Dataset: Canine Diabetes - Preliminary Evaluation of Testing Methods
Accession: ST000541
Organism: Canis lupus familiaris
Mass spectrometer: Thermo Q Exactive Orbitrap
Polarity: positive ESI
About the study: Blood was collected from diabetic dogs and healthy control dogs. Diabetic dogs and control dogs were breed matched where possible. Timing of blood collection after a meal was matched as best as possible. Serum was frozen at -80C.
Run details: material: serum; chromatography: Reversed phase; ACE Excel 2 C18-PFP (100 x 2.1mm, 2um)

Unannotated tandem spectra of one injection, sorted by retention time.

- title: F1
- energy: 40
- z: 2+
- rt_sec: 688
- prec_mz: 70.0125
#m/z RA
92.0820 100
//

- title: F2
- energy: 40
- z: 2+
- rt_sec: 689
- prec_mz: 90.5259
#m/z RA
56.9650 64
69.9982 63
72.6979 58
76.5150 100
109.6554 64
155.2935 63
//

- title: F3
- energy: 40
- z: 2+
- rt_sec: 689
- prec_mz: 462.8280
#m/z RA
64.3633 24
82.8130 22
89.0596 100
133.0859 30
315.6294 22
424.1067 25
503.7535 27
590.3715 31
703.8534 28
//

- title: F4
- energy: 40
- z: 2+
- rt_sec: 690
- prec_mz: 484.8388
#m/z RA
82.5698 37
89.0599 100
130.3490 42
137.9405 38
163.9589 40
329.4993 50
422.1472 48
754.0142 46
//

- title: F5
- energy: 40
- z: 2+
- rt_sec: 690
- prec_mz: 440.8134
#m/z RA
79.2949 14
87.3229 13
89.0596 100
92.0766 20
121.7499 14
166.9729 12
285.4802 13
298.3671 13
638.3709 14
750.4114 17
779.7943 14
//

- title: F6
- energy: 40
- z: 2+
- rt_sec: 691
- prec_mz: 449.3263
#m/z RA
73.0286 6
87.0437 7
89.0597 100
97.5964 6
101.0961 21
102.1102 6
103.0756 7
131.1056 6
133.0860 13
144.0263 6
145.1229 10
177.1127 7
195.8416 7
203.1638 7
212.5565 6
238.4393 6
464.5587 7
798.8920 7
//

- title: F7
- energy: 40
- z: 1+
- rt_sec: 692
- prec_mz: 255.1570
#m/z RA
83.9709 81
84.9596 90
89.1224 92
194.9494 94
215.0474 100
//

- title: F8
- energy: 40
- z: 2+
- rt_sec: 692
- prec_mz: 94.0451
#m/z RA
59.5213 19
68.5266 10
71.0291 100
71.5297 13
72.0278 6
80.0343 59
80.5350 8
82.5371 10
91.5423 4
100.0243 4
118.0350 4
//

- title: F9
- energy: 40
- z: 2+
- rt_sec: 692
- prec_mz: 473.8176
#m/z RA
89.0596 100
99.2626 70
102.7326 74
104.2197 74
357.8349 69
580.6308 84
648.9291 87
757.9066 93
//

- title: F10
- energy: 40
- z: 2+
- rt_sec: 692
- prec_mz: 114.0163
#m/z RA
59.5213 9
68.5265 5
71.0290 100
71.5298 5
74.0601 4
80.0343 43
82.5370 16
91.0009 5
//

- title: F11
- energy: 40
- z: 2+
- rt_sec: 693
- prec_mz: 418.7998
#m/z RA
59.0494 77
62.5286 15
85.3517 17
89.0596 100
92.1776 15
94.8429 16
98.5581 18
105.9903 16
177.5919 21
226.1109 16
507.8720 18
830.0735 20
//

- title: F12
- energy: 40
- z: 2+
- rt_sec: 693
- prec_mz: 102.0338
#m/z RA
56.9651 92
58.5048 11
59.0606 19
60.0447 100
61.0399 18
67.5101 39
76.5151 40
79.0178 27
85.5202 4
88.0232 39
//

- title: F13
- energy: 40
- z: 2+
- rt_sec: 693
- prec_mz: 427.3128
#m/z RA
67.3681 6
73.3094 5
74.1014 5
87.0444 12
89.0595 100
96.9331 6
101.0961 19
103.0752 9
104.1243 5
133.0866 23
177.1131 6
192.0896 6
203.1650 8
210.3457 5
361.5059 6
//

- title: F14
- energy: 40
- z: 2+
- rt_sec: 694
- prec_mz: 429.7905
#m/z RA
79.1297 100
82.2363 66
144.2029 79
177.1429 75
244.7345 68
274.3898 78
274.7522 77
308.6112 74
374.7101 71
389.2003 72
455.3301 79
531.3218 79
//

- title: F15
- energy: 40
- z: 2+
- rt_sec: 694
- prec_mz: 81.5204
#m/z RA
54.0341 100
56.9650 54
71.5063 40
76.2529 47
92.0834 91
//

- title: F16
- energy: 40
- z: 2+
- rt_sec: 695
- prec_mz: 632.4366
#m/z RA
89.0598 100
133.0856 14
180.5283 14
250.9719 15
266.4818 12
271.7495 12
300.7163 13
712.5603 15
761.3727 15
1154.0492 16
//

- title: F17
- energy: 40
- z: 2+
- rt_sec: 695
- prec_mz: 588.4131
#m/z RA
87.0440 21
89.0596 100
89.8112 5
101.0961 20
103.0747 7
107.0182 5
133.0855 21
177.1128 5
198.3246 6
374.3117 5
449.1011 6
597.7528 5
637.1809 5
788.0895 6
1035.2368 6
//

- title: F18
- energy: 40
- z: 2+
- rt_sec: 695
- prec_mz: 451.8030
#m/z RA
89.0600 100
130.0672 75
153.9115 90
168.3173 74
226.2623 82
230.6814 80
250.2659 84
395.6773 87
806.8984 95
//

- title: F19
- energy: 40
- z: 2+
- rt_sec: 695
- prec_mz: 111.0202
#m/z RA
76.5151 14
85.5203 7
87.0040 89
88.0040 72
88.5033 6
89.0021 18
96.0091 21
97.0095 100
98.0072 31
98.5122 9
99.5125 6
106.0146 8
113.9634 31
115.9637 40
116.9718 6
117.9593 8
131.9741 24
133.9745 17
//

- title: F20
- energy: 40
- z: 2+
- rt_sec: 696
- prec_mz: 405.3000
#m/z RA
57.0702 44
59.0494 100
71.3301 7
86.4036 8
89.0596 93
93.6205 7
101.0961 10
103.0755 10
109.9519 7
115.2011 8
133.0860 12
185.7543 7
195.6381 8
199.5099 9
268.9959 7
494.4973 9
//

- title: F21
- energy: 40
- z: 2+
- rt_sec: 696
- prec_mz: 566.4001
#m/z RA
83.0856 5
87.0441 15
89.0596 100
89.5958 4
101.0957 14
104.2521 4
133.0856 23
145.1220 13
147.1004 4
189.1493 5
191.1274 5
260.4904 5
772.1957 5
//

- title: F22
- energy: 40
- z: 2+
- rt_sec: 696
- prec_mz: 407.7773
#m/z RA
57.0700 53
59.0494 100
61.9027 40
78.7362 43
84.7291 44
89.0595 47
104.4776 43
108.2691 53
231.1991 52
261.5029 45
318.7541 45
430.8981 46
452.8617 47
519.4541 51
639.3931 67
//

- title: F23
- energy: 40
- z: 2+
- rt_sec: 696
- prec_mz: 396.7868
#m/z RA
57.0700 36
59.0494 90
60.5924 18
75.0771 19
89.0596 100
104.5438 23
133.0855 21
150.1102 20
587.2479 24
//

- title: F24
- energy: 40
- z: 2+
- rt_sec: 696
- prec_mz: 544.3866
#m/z RA
86.0964 5
87.0441 14
89.0596 100
101.0961 20
103.0752 6
133.0856 17
142.1226 7
145.1220 21
177.1118 12
184.0734 15
189.1479 13
//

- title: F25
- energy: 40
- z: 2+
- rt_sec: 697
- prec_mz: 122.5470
#m/z RA
56.9650 78
58.5047 9
67.5100 35
70.0126 7
76.5151 38
79.0179 76
85.5206 5
88.0231 100
88.5249 4
90.5259 6
97.0285 10
99.5309 7
//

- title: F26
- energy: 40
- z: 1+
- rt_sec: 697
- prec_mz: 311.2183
#m/z RA
69.0446 10
180.9840 10
256.0453 10
311.2176 100
//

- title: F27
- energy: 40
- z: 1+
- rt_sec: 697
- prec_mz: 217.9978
#m/z RA
73.0650 75
79.9997 48
94.8999 49
118.0437 44
153.9363 100
191.1765 55
//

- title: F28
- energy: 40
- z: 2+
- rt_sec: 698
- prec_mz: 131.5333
#m/z RA
76.5151 6
85.5206 5
87.0040 11
88.0040 59
89.0018 13
97.0095 100
98.0072 25
99.5120 22
100.5099 6
106.0146 12
108.5174 10
115.9638 17
116.9718 8
117.9595 4
133.9744 15
//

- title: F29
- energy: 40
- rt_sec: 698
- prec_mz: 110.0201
#m/z RA
72.9370 6
74.9977 9
84.0031 5
87.0040 100
88.0043 13
96.0094 30
97.0094 21
//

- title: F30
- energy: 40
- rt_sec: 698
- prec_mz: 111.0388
#m/z RA
72.9370 5
87.0040 84
88.0042 76
89.0018 9
92.0770 7
96.0091 23
97.0096 100
98.0069 15
106.0150 15
//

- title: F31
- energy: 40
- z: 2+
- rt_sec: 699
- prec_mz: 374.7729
#m/z RA
59.0494 100
68.1035 47
70.0636 51
89.0592 65
93.8318 57
97.0222 51
135.9403 54
229.5657 51
265.4235 55
//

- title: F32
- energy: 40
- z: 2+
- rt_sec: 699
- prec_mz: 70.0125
#m/z RA
84.5029 100
//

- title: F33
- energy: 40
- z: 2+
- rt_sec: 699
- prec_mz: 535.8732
#m/z RA
87.0441 21
89.0595 100
100.2843 10
101.0962 11
133.0860 24
149.0773 13
161.9350 11
224.9459 11
251.0231 12
376.5332 11
477.9133 14
698.4330 12
//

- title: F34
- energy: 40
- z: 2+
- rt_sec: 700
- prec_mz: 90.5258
#m/z RA
50.6133 38
55.5974 44
56.9652 100
76.1025 37
95.4645 40
97.3202 49
139.9712 37
147.8427 49
160.4857 50
166.8277 40
//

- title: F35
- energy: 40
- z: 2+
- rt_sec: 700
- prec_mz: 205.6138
#m/z RA
55.6323 22
56.9650 36
58.1421 23
59.9303 28
161.2939 26
185.1011 100
185.6024 23
189.0422 27
190.8708 29
194.1068 46
201.7797 24
203.1107 29
//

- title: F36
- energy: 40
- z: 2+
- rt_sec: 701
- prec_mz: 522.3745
#m/z RA
73.0286 6
87.0440 14
87.0803 5
89.0595 100
90.0629 5
92.0836 10
101.0958 17
103.0752 5
131.1068 6
133.0859 33
145.1220 14
147.1013 6
159.1384 5
177.1118 12
184.0743 5
203.1638 5
//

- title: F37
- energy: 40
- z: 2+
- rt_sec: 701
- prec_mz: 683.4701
#m/z RA
124.6062 59
132.4411 71
133.0860 100
145.1227 81
163.1967 65
297.6891 65
812.3618 69
//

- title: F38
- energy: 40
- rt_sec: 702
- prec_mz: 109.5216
#m/z RA
72.9370 6
74.9976 12
77.9985 5
84.0027 6
86.0062 5
87.0040 100
96.0092 28
//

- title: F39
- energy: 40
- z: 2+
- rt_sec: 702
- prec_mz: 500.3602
#m/z RA
73.0286 7
87.0441 14
89.0596 100
101.0961 19
103.0755 11
133.0853 24
145.1220 13
147.1011 5
159.1383 4
177.1120 9
191.1276 5
//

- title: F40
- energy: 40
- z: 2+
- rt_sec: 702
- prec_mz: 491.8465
#m/z RA
87.0441 13
89.0596 100
100.1078 7
101.0600 8
101.0960 12
122.5366 8
133.0860 13
170.0853 7
307.1711 8
410.9632 8
638.8684 9
787.8347 8
843.6391 10
//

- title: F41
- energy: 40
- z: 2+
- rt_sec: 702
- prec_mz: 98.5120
#m/z RA
50.2452 9
56.0499 19
56.9650 19
57.0450 100
57.0530 21
58.4995 8
63.4920 9
66.3245 9
71.0608 9
72.0443 39
74.3464 8
75.2150 10
78.2829 8
81.0448 12
81.0699 10
102.7404 9
107.0208 10
118.6001 10
//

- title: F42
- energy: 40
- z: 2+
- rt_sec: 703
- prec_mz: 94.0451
#m/z RA
59.5214 18
68.5266 13
71.0291 100
71.5296 12
72.0279 7
80.0344 56
80.5350 9
81.0330 5
82.5370 13
91.5423 4
100.0243 4
//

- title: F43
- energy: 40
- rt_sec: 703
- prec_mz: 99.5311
#m/z RA
72.0443 82
81.0452 56
83.0129 100
//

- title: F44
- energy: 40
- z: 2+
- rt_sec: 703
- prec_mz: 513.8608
#m/z RA
73.0283 11
86.7878 9
89.0594 100
101.0962 12
103.0755 15
109.6010 9
112.9051 10
115.1115 10
116.4777 9
127.9685 9
133.0855 15
145.4950 8
147.1012 14
159.1384 11
177.1127 11
339.8100 11
390.8080 10
434.8711 11
//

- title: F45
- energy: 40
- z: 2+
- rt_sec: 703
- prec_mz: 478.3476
#m/z RA
73.0283 6
87.0441 6
89.0596 100
101.0964 18
103.0755 11
133.0860 17
145.1219 11
147.1019 4
189.1481 10
//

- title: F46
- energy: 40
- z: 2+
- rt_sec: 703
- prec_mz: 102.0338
#m/z RA
56.9651 69
58.5048 9
59.0607 19
60.0447 100
61.0399 19
67.5101 28
76.5152 37
79.0178 22
88.0232 39
//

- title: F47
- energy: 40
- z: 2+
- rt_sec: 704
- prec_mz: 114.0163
#m/z RA
59.5213 9
62.0240 5
68.5267 4
71.0291 100
71.5297 5
74.0601 5
80.0343 41
82.5371 16
91.0008 5
100.0061 4
//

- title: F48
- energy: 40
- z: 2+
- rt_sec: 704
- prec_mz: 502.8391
#m/z RA
81.0418 17
87.0434 19
89.0596 100
93.0695 18
94.8168 18
103.0755 20
118.7836 18
143.1335 18
290.9796 18
361.2745 41
366.4229 17
505.8924 21
537.0953 21
623.5839 20
683.4163 23
697.1985 20
727.4489 28
//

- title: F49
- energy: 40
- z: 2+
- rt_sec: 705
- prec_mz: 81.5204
#m/z RA
54.0341 100
//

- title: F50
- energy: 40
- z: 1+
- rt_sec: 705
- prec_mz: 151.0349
#m/z RA
87.0040 8
88.0041 73
95.0491 4
97.0096 100
106.0148 11
111.0202 8
115.9638 23
116.9717 12
128.0187 8
133.9745 15
//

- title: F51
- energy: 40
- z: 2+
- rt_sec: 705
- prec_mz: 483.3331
#m/z RA
71.2376 19
80.4897 20
86.0668 18
89.0596 100
94.0772 23
118.0787 21
146.3763 20
148.0141 18
//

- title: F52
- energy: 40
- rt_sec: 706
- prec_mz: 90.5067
#m/z RA
52.9061 41
54.4534 43
56.3715 39
56.9650 100
//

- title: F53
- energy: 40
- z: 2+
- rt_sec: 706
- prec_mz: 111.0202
#m/z RA
85.5203 9
87.0039 96
87.5054 9
88.0043 95
89.0018 18
96.0094 23
97.0096 100
98.0070 25
99.5124 6
106.0147 8
113.9634 39
115.9637 43
116.9714 20
131.9741 9
133.9749 20
154.5420 4
196.3747 5
//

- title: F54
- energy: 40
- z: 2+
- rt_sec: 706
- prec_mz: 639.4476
#m/z RA
89.0596 100
101.0594 6
101.0961 10
133.0855 24
145.1222 6
160.2420 5
191.1276 5
201.5217 5
207.8880 5
327.7819 5
352.4768 5
365.2079 5
532.4962 7
701.5753 6
//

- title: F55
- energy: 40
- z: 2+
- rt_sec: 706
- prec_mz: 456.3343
#m/z RA
73.0283 6
83.0854 5
87.0441 8
89.0595 100
101.0963 22
103.0751 10
133.0856 14
145.1221 12
147.1019 5
159.1376 5
//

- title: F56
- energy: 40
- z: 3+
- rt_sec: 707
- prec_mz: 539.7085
#m/z RA
133.0854 100
135.4919 54
184.0735 70
307.1530 66
415.4926 57
853.3237 78
//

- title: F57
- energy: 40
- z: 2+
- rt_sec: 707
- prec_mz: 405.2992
#m/z RA
59.0494 100
75.3850 26
84.2340 28
89.0595 34
95.4969 26
140.7282 26
150.3395 28
153.6557 30
231.4667 27
232.6402 25
246.4392 29
253.0565 30
307.1352 27
328.0179 28
395.0098 36
541.3582 28
//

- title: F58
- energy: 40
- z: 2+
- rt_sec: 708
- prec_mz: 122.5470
#m/z RA
56.9651 73
58.5048 8
67.5100 33
70.0125 7
76.5151 34
79.0177 75
85.5204 5
88.0231 100
88.5248 5
90.5259 6
97.0285 9
99.5310 8
//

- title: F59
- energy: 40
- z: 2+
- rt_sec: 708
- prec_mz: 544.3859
#m/z RA
86.0963 25
87.0440 10
89.0595 94
103.0756 12
114.7423 10
125.0002 20
133.0856 14
177.1128 16
184.0730 100
199.1520 10
200.3169 11
313.9130 12
392.5906 13
415.9268 14
501.8587 11
982.9091 13
//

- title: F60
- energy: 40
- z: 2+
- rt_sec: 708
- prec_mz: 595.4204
#m/z RA
87.0441 13
89.0596 100
101.0596 5
101.0957 16
103.0752 6
133.0858 22
145.1224 20
147.1019 5
177.1119 6
203.1641 4
//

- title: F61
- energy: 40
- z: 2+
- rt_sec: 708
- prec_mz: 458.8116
#m/z RA
84.7093 19
87.0062 20
89.0596 100
99.0516 19
101.0964 23
430.6389 25
436.1369 19
545.6727 21
595.3683 26
639.3903 27
741.4506 43
785.4835 37
//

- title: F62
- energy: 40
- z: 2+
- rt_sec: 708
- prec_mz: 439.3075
#m/z RA
61.3403 12
89.0595 100
97.1362 12
101.0956 16
108.5454 12
142.8047 11
467.8779 12
628.3467 16
//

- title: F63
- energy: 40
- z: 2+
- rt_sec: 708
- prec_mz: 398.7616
#m/z RA
58.1228 47
66.2466 48
70.0288 43
86.0966 63
107.5966 45
141.3334 43
145.6104 50
163.9029 46
190.1621 50
223.5847 47
256.1244 51
337.2049 100
549.6249 49
//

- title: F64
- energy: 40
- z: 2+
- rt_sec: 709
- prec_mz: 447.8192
#m/z RA
87.0439 13
89.0595 100
101.0966 9
108.1485 7
133.0848 12
159.1377 9
171.8348 9
177.1107 8
190.1748 8
191.1274 8
400.6671 9
425.5278 9
521.3450 8
575.4695 10
//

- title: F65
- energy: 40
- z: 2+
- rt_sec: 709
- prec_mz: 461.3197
#m/z RA
64.9109 14
71.4091 14
80.2985 14
89.0596 100
155.0802 16
252.0556 15
263.1485 18
387.4001 15
393.8954 19
441.4988 15
899.5818 28
//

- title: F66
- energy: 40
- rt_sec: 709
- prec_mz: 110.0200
#m/z RA
72.9370 7
74.9976 6
87.0040 100
88.0043 15
96.0094 30
97.0094 20
//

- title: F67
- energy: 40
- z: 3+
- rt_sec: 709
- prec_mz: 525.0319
#m/z RA
117.3827 51
133.0853 100
163.6768 51
184.0722 74
243.6055 56
268.1109 50
366.5557 60
400.4198 53
468.4439 56
695.0428 63
1058.2692 67
1397.6670 73
1550.8293 74
//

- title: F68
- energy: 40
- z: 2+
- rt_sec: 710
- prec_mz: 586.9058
#m/z RA
87.0441 10
89.0595 100
90.5697 8
101.0597 8
101.0961 13
116.2178 9
121.7358 8
133.0859 17
145.1235 9
150.7771 8
191.1275 10
245.8505 9
248.8481 9
253.5522 9
355.6562 9
759.6040 9
//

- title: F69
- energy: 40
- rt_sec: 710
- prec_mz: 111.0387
#m/z RA
72.9370 5
87.0040 62
88.0042 52
89.0021 6
96.0092 14
97.0095 100
98.0074 25
106.0149 6
//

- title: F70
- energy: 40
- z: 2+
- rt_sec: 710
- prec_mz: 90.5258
#m/z RA
53.5078 75
140.6190 76
144.6428 81
156.7968 100
//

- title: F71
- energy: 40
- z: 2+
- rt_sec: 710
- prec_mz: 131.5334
#m/z RA
76.5150 4
87.0040 11
88.0040 65
89.0018 16
97.0095 100
97.5113 5
98.0072 27
99.5120 23
100.5099 6
106.0146 13
108.5174 10
115.9637 20
116.9718 9
117.9593 5
133.9744 18
//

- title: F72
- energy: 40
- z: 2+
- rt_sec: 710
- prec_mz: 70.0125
#m/z RA
97.7354 100
//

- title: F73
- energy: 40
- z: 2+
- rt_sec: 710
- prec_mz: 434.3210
#m/z RA
73.0285 5
73.0648 4
77.0415 5
83.0854 5
87.0441 6
87.0806 7
89.0596 100
92.0761 9
93.0365 7
101.0958 22
103.0752 6
131.1068 4
133.0861 15
145.1221 6
147.1013 4
159.1377 6
189.1472 5
203.1641 12
//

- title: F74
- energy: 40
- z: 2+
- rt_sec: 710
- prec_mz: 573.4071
#m/z RA
87.0440 15
89.0596 100
101.0595 7
101.0960 11
103.0751 5
133.0856 26
145.1222 19
147.1012 9
159.1376 5
177.1119 11
189.1479 5
203.1638 4
//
